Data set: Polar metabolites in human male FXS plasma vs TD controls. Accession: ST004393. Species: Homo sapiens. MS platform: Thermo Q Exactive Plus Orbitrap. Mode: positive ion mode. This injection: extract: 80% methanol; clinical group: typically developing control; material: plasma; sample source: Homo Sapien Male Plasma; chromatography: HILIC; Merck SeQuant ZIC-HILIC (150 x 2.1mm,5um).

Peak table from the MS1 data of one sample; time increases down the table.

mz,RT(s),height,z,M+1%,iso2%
546.487,203,1.3e5,-,-,-
178.145,203,8.7e4,-,-,-
139.098,203,5.3e4,-,-,-
213.094,203,3.8e4,-,-,-
130.086,204,4.1e5,-,-,-
179.081,204,1.1e5,-,-,-
236.073,204,7.1e4,-,-,-
161.092,204,7.0e4,-,-,-
149.100,204,6.5e4,-,-,-
119.049,206,2.7e5,-,-,-
280.154,206,2.0e5,-,-,-
179.119,206,1.7e5,-,-,-
160.076,206,1.3e5,-,-,-
208.108,206,1.0e5,-,-,-
122.086,206,6.9e4,-,-,-
216.066,206,6.2e4,-,-,-
253.128,206,5.4e4,-,-,-
175.098,206,5.2e4,-,-,-
252.144,206,4.5e4,-,-,-
143.034,206,3.8e4,-,-,-
188.092,207,1.5e5,-,-,-
108.045,207,8.3e4,-,-,-
174.076,207,5.9e4,-,-,-
123.066,207,5.7e4,-,-,-
129.139,207,5.6e4,-,-,-
152.107,207,4.6e4,-,-,-
142.123,208,9.6e4,-,-,-
208.133,208,8.5e4,-,-,-
138.091,208,5.5e4,-,-,-
230.102,208,5.3e4,-,-,-
228.123,208,5.1e4,-,-,-
199.107,210,1.9e5,-,-,-
195.076,210,8.2e4,-,-,-
160.901,210,6.0e4,-,-,-
439.327,210,5.3e4,-,-,-
210.196,211,1.3e5,-,-,-
229.118,211,1.3e5,-,-,-
197.092,211,9.4e4,-,-,-
165.066,211,7.5e4,-,-,-
178.086,211,6.6e4,-,-,-
221.092,211,5.3e4,-,-,-
234.185,211,5.0e4,-,-,-
192.088,211,4.2e4,-,-,-
127.050,213,1.8e5,-,-,-
177.139,213,1.1e5,-,-,-
94.930,213,9.8e4,-,-,-
119.085,213,9.2e4,-,-,-
178.108,213,8.0e4,-,-,-
108.081,213,7.0e4,-,-,-
136.067,213,5.5e4,-,-,-
663.452,213,5.0e4,-,-,-
71.061,213,5.0e4,-,-,-
279.133,213,4.5e4,-,-,-
140.082,214,2.3e5,-,-,-
161.096,214,9.8e4,-,-,-
104.111,214,7.0e4,-,-,-
206.092,214,6.0e4,-,-,-
196.097,214,4.6e4,-,-,-
169.072,216,1.4e5,-,-,-
93.045,216,1.4e5,-,-,-
222.112,216,8.8e4,-,-,-
118.082,216,8.3e4,-,-,-
136.056,216,7.2e4,-,-,-
335.130,216,6.5e4,-,-,-
232.083,216,6.0e4,-,-,-
75.056,216,5.6e4,-,-,-
238.118,216,4.7e4,-,-,-
144.138,216,4.7e4,-,-,-
178.133,217,2.7e5,-,-,-
150.102,217,1.1e5,-,-,-
112.039,217,9.9e4,-,-,-
92.058,217,8.6e4,-,-,-
122.077,217,7.7e4,-,-,-
169.133,217,7.4e4,-,-,-
96.064,217,6.5e4,-,-,-
87.044,217,5.9e4,-,-,-
185.092,220,2.0e5,-,-,-
82.066,220,5.2e4,-,-,-
176.875,220,4.7e4,-,-,-
158.173,221,8.7e4,-,-,-
204.123,221,8.1e4,-,-,-
140.053,221,7.7e4,-,-,-
137.107,221,7.5e4,-,-,-
239.248,221,6.4e4,-,-,-
193.108,221,6.1e4,-,-,-
308.085,221,5.8e4,-,-,-
171.138,221,5.5e4,-,-,-
214.107,221,5.4e4,-,-,-
212.084,221,5.2e4,-,-,-
135.055,221,4.5e4,-,-,-
167.081,223,2.9e5,-,-,-
244.154,223,1.1e5,-,-,-
257.113,223,5.1e4,-,-,-
132.056,223,5.1e4,-,-,-
200.139,223,4.8e4,-,-,-
257.959,223,4.6e4,-,-,-
128.082,224,2.8e5,-,-,-
154.061,224,1.6e5,-,-,-
236.072,224,6.2e4,-,-,-
203.183,224,5.2e4,-,-,-
165.077,224,4.9e4,-,-,-
172.112,224,4.7e4,-,-,-
179.119,226,9.9e4,-,-,-
167.118,226,9.2e4,-,-,-
207.124,226,7.9e4,-,-,-
175.108,226,6.5e4,-,-,-
130.106,226,5.8e4,-,-,-
118.090,227,1.1e5,-,-,-
136.067,227,8.2e4,-,-,-
104.111,227,6.4e4,-,-,-
193.154,227,6.2e4,-,-,-
174.112,227,6.1e4,-,-,-
207.087,227,5.8e4,-,-,-
91.095,227,4.3e4,-,-,-
134.060,229,2.2e5,-,-,-
206.081,229,1.1e5,-,-,-
123.067,229,6.5e4,-,-,-
206.067,229,4.5e4,-,-,-
160.133,230,1.2e5,-,-,-
257.980,230,1.2e5,-,-,-
139.098,230,8.7e4,-,-,-
271.074,230,8.4e4,-,-,-
160.062,230,6.6e4,-,-,-
122.060,230,5.6e4,-,-,-
91.055,231,5.2e5,-,-,-
150.077,231,3.7e5,-,-,-
170.064,231,1.8e5,-,-,-
138.066,231,1.6e5,-,-,-
206.117,231,1.1e5,-,-,-
126.077,231,7.7e4,-,-,-
150.055,231,7.5e4,-,-,-
303.123,231,6.9e4,-,-,-
230.102,231,6.1e4,-,-,-
140.107,231,5.9e4,-,-,-
207.113,231,4.7e4,-,-,-
215.102,233,9.8e4,-,-,-
312.130,233,8.2e4,-,-,-
122.086,233,7.8e4,-,-,-
248.077,233,7.7e4,-,-,-
170.092,233,6.9e4,-,-,-
222.123,233,6.3e4,-,-,-
281.116,233,5.8e4,-,-,-
96.064,233,5.2e4,-,-,-
263.081,234,1.0e5,-,-,-
150.091,234,6.9e4,-,-,-
241.093,234,6.8e4,-,-,-
230.247,236,1.5e5,-,-,-
112.112,236,7.7e4,-,-,-
179.092,236,7.3e4,-,-,-
177.095,236,7.2e4,-,-,-
209.102,236,6.5e4,-,-,-
409.183,236,6.4e4,-,-,-
100.051,236,5.6e4,-,-,-
240.102,237,5.1e5,1,16,-
146.060,237,3.8e5,-,-,-
151.061,237,3.7e5,-,-,-
319.165,237,1.6e5,-,-,-
339.373,237,8.4e4,-,-,-
416.373,237,7.3e4,-,-,-
200.058,237,5.8e4,-,-,-
283.103,237,5.4e4,-,-,-
145.108,237,5.0e4,-,-,-
353.206,237,4.6e4,-,-,-
285.099,239,4.7e5,1,16,-
118.065,239,2.5e5,-,-,-
263.139,239,2.1e5,-,-,-
106.106,239,2.0e5,-,-,-
277.094,239,8.8e4,-,-,-
209.096,239,8.7e4,-,-,-
170.060,239,8.7e4,-,-,-
269.126,239,8.2e4,-,-,-
146.137,239,7.7e4,-,-,-
335.130,239,7.0e4,-,-,-
232.082,239,5.5e4,-,-,-
204.138,239,4.5e4,-,-,-
134.081,240,2.9e5,-,-,-
144.081,240,1.8e5,-,-,-
167.101,240,7.8e4,-,-,-
193.154,240,6.9e4,-,-,-
154.072,240,5.9e4,-,-,-
91.055,242,3.8e5,-,-,-
248.141,242,1.3e5,-,-,-
212.103,242,1.2e5,-,-,-
206.103,242,8.1e4,-,-,-
223.165,242,7.6e4,-,-,-
220.108,242,5.5e4,-,-,-
214.107,242,5.0e4,-,-,-
630.617,243,7.4e4,-,-,-
133.079,243,4.1e4,-,-,-
75.056,244,5.6e4,-,-,-
104.037,244,4.9e4,-,-,-
128.953,246,1.7e5,-,-,-
170.081,246,1.5e5,-,-,-
162.058,246,9.0e4,-,-,-
85.040,246,6.1e4,-,-,-
141.051,246,4.3e4,-,-,-
118.082,247,1.1e5,-,-,-
137.107,247,6.8e4,-,-,-
122.077,247,6.6e4,-,-,-
201.160,249,5.3e4,-,-,-
343.306,249,4.9e4,-,-,-
200.058,249,4.6e4,-,-,-
91.055,250,3.4e5,-,-,-
206.129,250,6.7e4,-,-,-
165.066,250,6.4e4,-,-,-
117.066,250,6.3e4,-,-,-
128.126,252,2.0e5,-,-,-
140.070,252,1.1e5,-,-,-
209.091,252,1.1e5,-,-,-
381.079,252,1.0e5,-,-,-
194.129,252,9.3e4,-,-,-
164.082,252,8.7e4,-,-,-
257.959,252,8.4e4,-,-,-
205.118,252,7.9e4,-,-,-
234.185,252,4.2e4,-,-,-
186.112,253,1.4e5,-,-,-
180.088,253,1.3e5,-,-,-
252.048,253,8.7e4,-,-,-
428.275,253,8.4e4,-,-,-
130.097,253,8.3e4,-,-,-
251.054,253,7.0e4,-,-,-
287.123,253,6.7e4,-,-,-
245.113,253,5.4e4,-,-,-
142.134,253,5.0e4,-,-,-
157.045,253,4.1e4,-,-,-
244.097,254,4.9e5,-,-,-
326.210,254,1.5e5,-,-,-
261.087,254,8.7e4,-,-,-
162.077,254,8.6e4,-,-,-
266.079,254,5.0e4,-,-,-
191.048,256,1.9e5,-,-,-
71.061,256,6.1e4,-,-,-
248.077,256,5.3e4,-,-,-
224.139,256,5.3e4,-,-,-
88.022,257,3.6e5,-,-,-
257.113,257,2.8e5,-,-,-
267.173,257,1.4e5,-,-,-
249.144,257,8.4e4,-,-,-
421.173,257,7.3e4,-,-,-
230.102,257,6.6e4,-,-,-
176.107,257,6.5e4,-,-,-
138.091,257,6.0e4,-,-,-
250.093,259,5.0e5,-,-,-
87.092,259,4.3e5,-,-,-
260.071,259,2.6e5,-,-,-
212.103,259,1.9e5,-,-,-
343.189,259,1.7e5,-,-,-
211.107,259,1.6e5,-,-,-
178.133,259,1.4e5,-,-,-
142.050,259,1.3e5,-,-,-
179.092,259,8.8e4,-,-,-
146.165,259,7.8e4,-,-,-
435.165,259,7.0e4,-,-,-
139.098,259,6.7e4,-,-,-
228.134,259,6.6e4,-,-,-
154.050,259,6.2e4,-,-,-
166.134,259,6.0e4,-,-,-
97.040,259,5.9e4,-,-,-
213.094,259,5.3e4,-,-,-
328.295,259,5.0e4,-,-,-
164.070,259,4.1e4,-,-,-
113.071,260,3.7e5,-,-,-
91.055,260,3.0e5,-,-,-
200.092,260,2.0e5,-,-,-
142.097,260,1.5e5,-,-,-
365.105,260,1.2e5,-,-,-
118.090,260,1.1e5,-,-,-
182.084,260,9.6e4,-,-,-
120.091,260,8.3e4,-,-,-
255.155,260,7.6e4,-,-,-
209.128,260,6.8e4,-,-,-
161.071,260,6.7e4,-,-,-
193.154,260,6.1e4,-,-,-
112.051,262,3.4e5,-,-,-
232.040,262,2.2e5,-,-,-
132.065,262,1.7e5,-,-,-
89.108,262,1.3e5,-,-,-
184.108,262,1.2e5,-,-,-
178.072,262,1.0e5,-,-,-
182.092,262,8.4e4,-,-,-
119.118,262,7.1e4,-,-,-
217.118,262,5.6e4,-,-,-
630.617,262,4.8e4,-,-,-
220.118,265,3.6e5,-,-,-
137.071,265,2.3e5,-,-,-
236.035,265,1.2e5,-,-,-
196.097,265,7.1e4,-,-,-
164.118,265,6.7e4,-,-,-
135.092,265,6.1e4,-,-,-
158.040,265,4.8e4,-,-,-
198.123,266,9.9e4,-,-,-
112.095,266,6.7e4,-,-,-
171.138,266,5.8e4,-,-,-
206.067,266,5.6e4,-,-,-
135.055,266,5.4e4,-,-,-
153.102,267,1.8e5,-,-,-
168.076,267,9.8e4,-,-,-
271.092,267,8.9e4,-,-,-
116.082,267,6.7e4,-,-,-
126.103,269,5.2e5,-,-,-
160.097,269,3.0e5,-,-,-
198.079,269,3.0e5,-,-,-
176.070,269,1.7e5,-,-,-
130.065,269,1.2e5,-,-,-
124.039,269,1.1e5,-,-,-
227.102,269,9.6e4,-,-,-
416.373,269,8.0e4,-,-,-
284.331,269,7.8e4,-,-,-
242.284,269,7.0e4,-,-,-
211.144,269,7.0e4,-,-,-
220.040,269,6.3e4,-,-,-
240.109,269,5.6e4,-,-,-
145.097,270,4.2e5,-,-,-
143.154,270,3.5e5,-,-,-
335.174,270,1.2e5,-,-,-
147.055,270,8.8e4,-,-,-
161.128,270,8.1e4,-,-,-
284.196,270,6.8e4,-,-,-
111.044,270,6.6e4,-,-,-
100.051,270,4.7e4,-,-,-
138.055,272,1.3e5,-,-,-
259.190,272,1.1e5,-,-,-
141.138,272,1.1e5,-,-,-
170.096,272,9.8e4,-,-,-
119.086,272,9.7e4,-,-,-
163.098,273,1.6e5,-,-,-
219.134,273,1.2e5,-,-,-
205.082,275,2.6e5,-,-,-
190.097,275,1.2e5,-,-,-
310.114,275,1.1e5,-,-,-
136.065,275,1.1e5,-,-,-
281.127,276,4.4e5,-,-,-
165.113,276,2.2e5,-,-,-
116.107,276,2.0e5,-,-,-
289.046,276,2.0e5,-,-,-
178.133,276,1.9e5,-,-,-
368.424,276,1.3e5,-,-,-
182.165,276,1.2e5,-,-,-
104.109,276,9.9e4,-,-,-
212.139,276,9.2e4,-,-,-
245.149,276,7.3e4,-,-,-
258.169,277,3.3e5,-,-,-
230.140,277,2.7e5,-,-,-
189.123,277,2.5e5,-,-,-
188.055,277,2.4e5,-,-,-
193.097,277,2.0e5,-,-,-
148.116,277,1.4e5,-,-,-
72.045,277,1.3e5,-,-,-
202.108,277,1.1e5,-,-,-
154.086,277,1.1e5,-,-,-
133.076,277,1.0e5,-,-,-
178.097,277,1.0e5,-,-,-
189.113,277,9.6e4,-,-,-
207.112,277,7.0e4,-,-,-
210.133,279,2.5e5,-,-,-
158.030,279,1.9e5,-,-,-
228.122,280,4.3e5,-,-,-
325.153,280,3.7e5,-,-,-
155.092,280,2.1e5,-,-,-
125.082,280,2.0e5,-,-,-
200.184,280,1.5e5,-,-,-
210.123,280,1.2e5,-,-,-
184.181,280,1.2e5,-,-,-
182.048,280,9.4e4,-,-,-
215.157,280,5.7e4,-,-,-
86.072,282,5.1e5,-,-,-
99.043,282,1.5e5,-,-,-
98.060,282,1.3e5,-,-,-
85.029,282,1.3e5,-,-,-
269.100,282,1.1e5,-,-,-
178.072,283,8.7e4,-,-,-
114.048,285,2.9e5,-,-,-
127.058,285,1.2e5,-,-,-
213.094,285,8.1e4,-,-,-
346.090,286,4.1e5,-,-,-
163.042,286,1.6e5,-,-,-
154.053,286,1.1e5,-,-,-
180.113,286,1.1e5,-,-,-
120.090,286,8.5e4,-,-,-
146.117,287,4.2e5,-,-,-
175.144,287,2.7e5,-,-,-
214.051,287,9.4e4,-,-,-
496.339,287,8.2e4,-,-,-
181.053,289,3.1e5,-,-,-
192.069,289,1.8e5,-,-,-
152.082,289,1.6e5,-,-,-
760.582,289,1.2e5,-,-,-
248.169,289,1.0e5,-,-,-
397.111,289,1.0e5,-,-,-
134.071,289,8.4e4,-,-,-
149.060,290,4.9e5,-,-,-
117.102,290,4.0e5,-,-,-
131.049,290,3.4e5,-,-,-
174.058,290,1.5e5,-,-,-
383.217,290,8.1e4,-,-,-
161.096,290,7.5e4,-,-,-
704.577,290,7.0e4,-,-,-
125.038,290,5.9e4,-,-,-
91.055,292,3.8e5,-,-,-
190.086,292,3.4e5,-,-,-
